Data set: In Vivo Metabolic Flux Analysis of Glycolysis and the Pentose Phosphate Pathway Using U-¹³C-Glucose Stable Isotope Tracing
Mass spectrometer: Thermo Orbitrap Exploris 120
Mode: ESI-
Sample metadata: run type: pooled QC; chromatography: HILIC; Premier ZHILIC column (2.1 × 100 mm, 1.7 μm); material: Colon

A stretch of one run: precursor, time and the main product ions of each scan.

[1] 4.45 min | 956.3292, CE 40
Masse 74.0247, Int. 44; Masse 104.0354, Int. 414; Masse 185.0241, Int. 40; Masse 186.0387, Int. 168; Masse 201.0712, Int. 429; Masse 202.0788, Int. 1000; Masse 203.0871, Int. 930

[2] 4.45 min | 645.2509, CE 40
Masse 131.0461, Int. 41; Masse 201.0714, Int. 402; Masse 202.0788, Int. 1000; Masse 203.0871, Int. 975

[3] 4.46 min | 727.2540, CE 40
Masse 201.0714, Int. 388; Masse 202.0788, Int. 1000; Masse 203.0871, Int. 932

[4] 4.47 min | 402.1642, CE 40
Masse 127.0515, Int. 45; Masse 145.0622, Int. 263; Masse 201.0717, Int. 332; Masse 202.0788, Int. 1000; Masse 203.0872, Int. 954

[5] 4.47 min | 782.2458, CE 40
Masse 104.0358, Int. 133; Masse 186.0394, Int. 81; Masse 201.0717, Int. 406; Masse 202.0788, Int. 968; Masse 203.0876, Int. 1000

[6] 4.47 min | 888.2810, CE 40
Masse 201.0719, Int. 325; Masse 202.0788, Int. 1000; Masse 203.0870, Int. 977

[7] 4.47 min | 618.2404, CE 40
Masse 201.0712, Int. 456; Masse 202.0558, Int. 65; Masse 202.0788, Int. 1000; Masse 203.0871, Int. 984

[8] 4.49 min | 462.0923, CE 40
Masse 78.9591, Int. 89; Masse 87.0091, Int. 59; Masse 96.9604, Int. 152; Masse 96.9698, Int. 93; Masse 134.0479, Int. 47; Masse 201.0714, Int. 414; Masse 202.0788, Int. 1000; Masse 203.0867, Int. 931; Masse 462.0971, Int. 170

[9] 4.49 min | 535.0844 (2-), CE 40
Masse 78.9592, Int. 78; Masse 201.0710, Int. 366; Masse 202.0788, Int. 1000; Masse 203.0871, Int. 892

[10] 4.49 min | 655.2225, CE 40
Masse 201.0716, Int. 406; Masse 202.0788, Int. 1000; Masse 203.0869, Int. 862

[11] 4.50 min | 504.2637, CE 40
Masse 201.0722, Int. 397; Masse 202.0788, Int. 1000; Masse 203.0873, Int. 913

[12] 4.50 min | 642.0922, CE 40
Masse 201.0719, Int. 411; Masse 202.0788, Int. 1000; Masse 202.9776, Int. 49; Masse 203.0870, Int. 985

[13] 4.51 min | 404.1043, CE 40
Masse 61.9884, Int. 615; Masse 201.0716, Int. 436; Masse 202.0788, Int. 928; Masse 203.0869, Int. 1000

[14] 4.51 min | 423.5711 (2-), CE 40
Masse 78.9592, Int. 91; Masse 201.0717, Int. 382; Masse 202.0788, Int. 954; Masse 203.0871, Int. 1000

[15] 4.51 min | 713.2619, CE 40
Masse 201.0709, Int. 328; Masse 202.0788, Int. 1000; Masse 202.1029, Int. 63; Masse 203.0866, Int. 939

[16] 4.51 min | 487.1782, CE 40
Masse 145.0625, Int. 78; Masse 201.0717, Int. 365; Masse 202.0788, Int. 1000; Masse 203.0872, Int. 973

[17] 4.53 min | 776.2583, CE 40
Masse 61.9883, Int. 223; Masse 201.0716, Int. 378; Masse 202.0788, Int. 987; Masse 203.0870, Int. 1000

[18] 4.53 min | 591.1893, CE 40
Masse 61.9886, Int. 109; Masse 201.0711, Int. 406; Masse 202.0788, Int. 1000; Masse 203.0871, Int. 998

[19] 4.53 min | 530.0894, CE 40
Masse 87.0089, Int. 239; Masse 170.0467, Int. 42; Masse 201.0717, Int. 469; Masse 202.0788, Int. 1000; Masse 203.0871, Int. 965

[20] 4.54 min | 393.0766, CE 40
Masse 61.9886, Int. 76; Masse 87.0087, Int. 181; Masse 201.0716, Int. 361; Masse 202.0788, Int. 1000; Masse 203.0870, Int. 917

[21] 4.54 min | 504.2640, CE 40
Masse 119.0178, Int. 47; Masse 201.0714, Int. 388; Masse 202.0788, Int. 1000; Masse 203.0870, Int. 894; Masse 504.2621, Int. 221

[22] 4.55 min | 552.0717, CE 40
Masse 87.0090, Int. 88; Masse 201.0712, Int. 405; Masse 202.0788, Int. 1000; Masse 203.0870, Int. 904; Masse 228.9494, Int. 77

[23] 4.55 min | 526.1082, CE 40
Masse 78.9593, Int. 262; Masse 96.9694, Int. 67; Masse 201.0713, Int. 412; Masse 202.0788, Int. 1000; Masse 203.0873, Int. 901; Masse 526.1100, Int. 283

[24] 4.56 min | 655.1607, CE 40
Masse 87.0091, Int. 202; Masse 201.0720, Int. 391; Masse 202.0788, Int. 970; Masse 203.0872, Int. 1000

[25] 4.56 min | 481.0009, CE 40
Masse 59.0139, Int. 45; Masse 152.9960, Int. 75; Masse 156.8949, Int. 100; Masse 198.9056, Int. 80; Masse 201.0716, Int. 424; Masse 202.0788, Int. 973; Masse 203.0870, Int. 1000; Masse 300.9367, Int. 69; Masse 318.9476, Int. 77; Masse 480.9990, Int. 85

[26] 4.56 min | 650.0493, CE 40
Masse 201.0711, Int. 387; Masse 202.0788, Int. 1000; Masse 203.0868, Int. 980

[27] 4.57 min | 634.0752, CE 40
Masse 201.0712, Int. 463; Masse 202.0788, Int. 919; Masse 203.0872, Int. 1000

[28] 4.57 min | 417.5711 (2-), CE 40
Masse 78.9592, Int. 353; Masse 96.9701, Int. 47; Masse 134.0475, Int. 126; Masse 201.0716, Int. 409; Masse 202.0788, Int. 1000; Masse 203.0865, Int. 874

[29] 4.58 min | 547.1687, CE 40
Masse 78.9595, Int. 46; Masse 201.0715, Int. 441; Masse 202.0788, Int. 821; Masse 203.0869, Int. 1000; Masse 367.1068, Int. 78

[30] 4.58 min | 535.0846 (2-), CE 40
Masse 78.9593, Int. 133; Masse 201.0715, Int. 439; Masse 202.0788, Int. 994; Masse 203.0515, Int. 40; Masse 203.0872, Int. 1000

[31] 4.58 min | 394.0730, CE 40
Masse 201.0716, Int. 380; Masse 202.0788, Int. 1000; Masse 203.0869, Int. 973; Masse 312.0705, Int. 107

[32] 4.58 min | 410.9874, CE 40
Masse 59.0140, Int. 91; Masse 141.0172, Int. 51; Masse 201.0712, Int. 403; Masse 202.0788, Int. 1000; Masse 203.0491, Int. 49; Masse 203.0870, Int. 938; Masse 246.9818, Int. 103

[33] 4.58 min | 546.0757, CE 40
Masse 78.9593, Int. 80; Masse 201.0717, Int. 336; Masse 202.0788, Int. 1000; Masse 203.0870, Int. 952; Masse 219.0830, Int. 47

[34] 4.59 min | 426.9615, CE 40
Masse 59.0140, Int. 68; Masse 141.0174, Int. 69; Masse 201.0715, Int. 435; Masse 202.0788, Int. 1000; Masse 203.0869, Int. 977; Masse 246.9815, Int. 50

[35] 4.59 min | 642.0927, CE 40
Masse 201.0715, Int. 437; Masse 202.0788, Int. 931; Masse 203.0870, Int. 1000

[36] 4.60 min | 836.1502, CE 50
Masse 78.9591, Int. 93; Masse 201.0715, Int. 406; Masse 202.0788, Int. 1000; Masse 203.0870, Int. 863

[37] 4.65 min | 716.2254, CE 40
Masse 201.0716, Int. 419; Masse 202.0788, Int. 958; Masse 203.0868, Int. 1000

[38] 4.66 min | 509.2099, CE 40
Masse 201.0716, Int. 343; Masse 202.0788, Int. 1000; Masse 203.0868, Int. 879

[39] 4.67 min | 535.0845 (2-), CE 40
Masse 78.9592, Int. 86; Masse 201.0719, Int. 381; Masse 202.0788, Int. 1000; Masse 203.0870, Int. 912

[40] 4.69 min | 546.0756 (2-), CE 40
Masse 201.0716, Int. 400; Masse 202.0788, Int. 1000; Masse 203.0870, Int. 983

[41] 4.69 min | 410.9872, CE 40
Masse 201.0714, Int. 441; Masse 202.0788, Int. 1000; Masse 203.0871, Int. 937

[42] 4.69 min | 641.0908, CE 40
Masse 201.0717, Int. 408; Masse 202.0788, Int. 981; Masse 202.1030, Int. 43; Masse 203.0872, Int. 1000

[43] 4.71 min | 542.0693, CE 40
Masse 78.9592, Int. 154; Masse 96.9698, Int. 50; Masse 201.0717, Int. 383; Masse 202.0788, Int. 1000; Masse 203.0870, Int. 919; Masse 346.0570, Int. 61

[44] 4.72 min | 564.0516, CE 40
Masse 78.9593, Int. 49; Masse 201.0713, Int. 354; Masse 202.0788, Int. 960; Masse 203.0871, Int. 1000; Masse 490.0158, Int. 88

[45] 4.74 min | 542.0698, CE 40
Masse 78.9593, Int. 92; Masse 201.0716, Int. 442; Masse 202.0788, Int. 924; Masse 203.0870, Int. 1000

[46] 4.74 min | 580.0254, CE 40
Masse 78.9592, Int. 60; Masse 201.0722, Int. 365; Masse 202.0788, Int. 1000; Masse 203.0871, Int. 991; Masse 505.9880, Int. 41

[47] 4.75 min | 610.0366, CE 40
Masse 78.9590, Int. 221; Masse 201.0714, Int. 380; Masse 202.0788, Int. 1000; Masse 203.0869, Int. 985; Masse 243.0281, Int. 48; Masse 610.0376, Int. 172

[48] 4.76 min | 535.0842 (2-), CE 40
Masse 78.9592, Int. 133; Masse 201.0714, Int. 465; Masse 202.0788, Int. 1000; Masse 203.0873, Int. 981

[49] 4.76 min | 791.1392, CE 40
Masse 78.9592, Int. 130; Masse 134.0473, Int. 45; Masse 201.0716, Int. 424; Masse 202.0788, Int. 1000; Masse 203.0870, Int. 935; Masse 326.9667, Int. 48; Masse 594.0624, Int. 105

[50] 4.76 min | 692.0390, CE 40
Masse 78.9591, Int. 316; Masse 134.0474, Int. 172; Masse 201.0714, Int. 438; Masse 202.0788, Int. 1000; Masse 203.0871, Int. 972; Masse 326.9664, Int. 66; Masse 344.9766, Int. 46; Masse 594.0598, Int. 237; Masse 632.0165, Int. 88

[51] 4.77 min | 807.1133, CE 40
Masse 78.9592, Int. 183; Masse 134.0475, Int. 51; Masse 201.0713, Int. 373; Masse 202.0788, Int. 1000; Masse 203.0869, Int. 887; Masse 594.0661, Int. 133; Masse 610.0320, Int. 44

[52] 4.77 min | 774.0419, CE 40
Masse 78.9592, Int. 186; Masse 134.0477, Int. 137; Masse 201.0714, Int. 454; Masse 202.0788, Int. 960; Masse 203.0867, Int. 1000; Masse 326.9676, Int. 55; Masse 344.9765, Int. 60; Masse 594.0556, Int. 44; Masse 616.0432, Int. 134; Masse 632.0110, Int. 55

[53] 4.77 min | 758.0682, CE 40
Masse 78.9591, Int. 195; Masse 134.0475, Int. 154; Masse 201.0715, Int. 467; Masse 202.0788, Int. 972; Masse 202.1030, Int. 56; Masse 203.0871, Int. 1000; Masse 326.9662, Int. 74; Masse 480.9924, Int. 53; Masse 616.0444, Int. 108; Masse 638.0230, Int. 41

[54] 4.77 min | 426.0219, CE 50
Masse 78.9591, Int. 81; Masse 201.0715, Int. 427; Masse 202.0788, Int. 981; Masse 203.0867, Int. 1000

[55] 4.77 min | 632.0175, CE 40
Masse 61.9885, Int. 324; Masse 78.9589, Int. 163; Masse 134.0474, Int. 434; Masse 201.0713, Int. 425; Masse 202.0788, Int. 1000; Masse 203.0871, Int. 938; Masse 326.9695, Int. 43; Masse 382.9343, Int. 103

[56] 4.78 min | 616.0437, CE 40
Masse 78.9590, Int. 225; Masse 134.0473, Int. 252; Masse 201.0709, Int. 365; Masse 202.0788, Int. 875; Masse 203.0869, Int. 1000; Masse 326.9659, Int. 57; Masse 344.9755, Int. 51; Masse 366.9573, Int. 88; Masse 606.9529, Int. 45

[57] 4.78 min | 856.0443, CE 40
Masse 78.9589, Int. 69; Masse 134.0474, Int. 71; Masse 201.0717, Int. 415; Masse 202.0788, Int. 1000; Masse 203.0871, Int. 877; Masse 616.0447, Int. 43

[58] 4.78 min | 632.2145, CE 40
Masse 61.9884, Int. 338; Masse 78.9590, Int. 229; Masse 134.0473, Int. 431; Masse 201.0718, Int. 382; Masse 202.0788, Int. 912; Masse 203.0866, Int. 1000; Masse 326.9663, Int. 49; Masse 344.9766, Int. 44; Masse 382.9338, Int. 94

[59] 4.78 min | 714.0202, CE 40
Masse 78.9593, Int. 130; Masse 134.0473, Int. 123; Masse 201.0717, Int. 506; Masse 202.0788, Int. 1000; Masse 203.0868, Int. 941; Masse 326.9664, Int. 45; Masse 344.9755, Int. 49

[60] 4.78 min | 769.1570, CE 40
Masse 78.9591, Int. 50; Masse 201.0716, Int. 365; Masse 202.0788, Int. 1000; Masse 203.0868, Int. 926; Masse 557.4077, Int. 41
